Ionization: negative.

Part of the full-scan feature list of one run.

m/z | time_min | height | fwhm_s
479.326 | 17.13 | 6.6e1 | 4
763.579 | 17.13 | 6.1e1 | 21
481.332 | 17.16 | 3.2e2 | 7
117.925 | 17.18 | 6.3e1 | 56
451.355 | 17.19 | 4.3e2 | 3
669.524 | 17.25 | 2.4e2 | 6
136.891 | 17.25 | 9.0e1 | 5
144.925 | 17.25 | 6.0e1 | 33
112.985 | 17.27 | 1.5e2 | 96
234.821 | 17.29 | 6.5e1 | 32
405.271 | 17.29 | 1.2e2 | 14
136.892 | 17.31 | 1.1e2 | 39
100.932 | 17.34 | 2.4e2 | 173
697.517 | 17.37 | 8.6e1 | 8
101.933 | 17.41 | 5.3e1 | 39
117.923 | 17.46 | 5.4e1 | 5
467.321 | 17.47 | 5.9e1 | 8
134.894 | 17.48 | 2.4e2 | 57
199.851 | 17.56 | 8.0e1 | 17
117.926 | 17.56 | 5.8e1 | 19
670.495 | 17.58 | 8.1e1 | 6
132.869 | 17.58 | 6.1e1 | 15
125.900 | 17.60 | 6.4e1 | 6
669.490 | 17.61 | 1.3e2 | 5
114.938 | 17.61 | 9.3e1 | 4
134.864 | 17.61 | 5.5e1 | 2
144.923 | 17.61 | 5.3e1 | 17
123.905 | 17.61 | 8.1e1 | 6
223.807 | 17.61 | 6.1e1 | 4
214.834 | 17.61 | 6.0e1 | 3
405.270 | 17.63 | 1.4e2 | 12
465.334 | 17.67 | 5.4e1 | 5
697.486 | 17.70 | 3.0e2 | 5
114.940 | 17.82 | 2.4e2 | 2
391.789 | 17.82 | 1.0e2 | 3
157.932 | 17.82 | 9.9e1 | 2
783.551 | 17.82 | 9.9e1 | 2
180.862 | 17.83 | 4.7e2 | 2
178.866 | 17.83 | 4.1e2 | 2
136.872 | 17.83 | 4.0e2 | 2
182.862 | 17.83 | 3.4e2 | 2
134.875 | 17.83 | 3.2e2 | 2
138.870 | 17.83 | 2.7e2 | 3
140.869 | 17.83 | 1.4e2 | 2
170.833 | 17.83 | 4.9e2 | 3
174.830 | 17.83 | 2.5e2 | 3
168.838 | 17.84 | 1.9e2 | 5
102.949 | 17.84 | 1.2e2 | 2
263.864 | 17.84 | 9.0e1 | 3
115.922 | 17.84 | 6.4e1 | 2
125.874 | 17.86 | 2.1e2 | 5
127.872 | 17.86 | 1.6e2 | 7
116.929 | 17.86 | 1.4e2 | 6
279.766 | 17.87 | 6.5e1 | 5
314.739 | 17.87 | 6.5e1 | 3
161.850 | 17.87 | 5.1e1 | 5
201.803 | 17.88 | 2.5e2 | 3
193.816 | 17.88 | 1.4e2 | 2
269.742 | 17.88 | 1.0e2 | 2
267.745 | 17.88 | 8.8e1 | 3
166.835 | 17.88 | 6.5e1 | 3
271.739 | 17.88 | 5.5e1 | 2
162.836 | 17.89 | 6.4e2 | 3
164.837 | 17.89 | 3.0e2 | 4
126.882 | 17.89 | 1.0e2 | 7
176.835 | 17.89 | 7.3e1 | 5
141.868 | 17.89 | 6.2e1 | 6
128.879 | 17.91 | 6.2e1 | 9
163.845 | 17.91 | 5.9e1 | 6
287.797 | 17.91 | 5.7e1 | 3
297.826 | 17.93 | 6.8e1 | 3
207.832 | 17.93 | 5.8e1 | 2
172.832 | 17.94 | 6.2e1 | 2
253.836 | 17.94 | 5.6e1 | 9
180.900 | 17.96 | 8.5e1 | 10
136.911 | 17.96 | 7.5e1 | 9
218.867 | 17.96 | 6.7e1 | 4
469.782 | 17.97 | 5.9e1 | 16
190.929 | 17.98 | 1.5e2 | 16
615.701 | 17.99 | 5.3e1 | 4
420.786 | 17.99 | 5.2e1 | 12
173.872 | 18.00 | 8.5e1 | 25
102.949 | 18.00 | 1.6e2 | 18
307.859 | 18.00 | 1.3e2 | 11
146.939 | 18.01 | 1.3e2 | 16
307.855 | 18.01 | 1.2e2 | 10
263.868 | 18.01 | 1.1e2 | 19
262.860 | 18.01 | 1.0e2 | 5
217.864 | 18.01 | 9.6e1 | 5
352.853 | 18.01 | 6.7e1 | 15
570.709 | 18.02 | 8.9e1 | 15
541.711 | 18.02 | 6.1e1 | 9
218.870 | 18.04 | 6.5e1 | 14
453.784 | 18.05 | 6.7e1 | 12
217.861 | 18.07 | 9.2e1 | 7
218.866 | 18.07 | 5.9e1 | 5
453.790 | 18.08 | 5.6e1 | 9
137.010 | 18.09 | 5.3e1 | 28
217.864 | 18.32 | 5.4e1 | 3
137.009 | 19.19 | 5.9e1 | 7
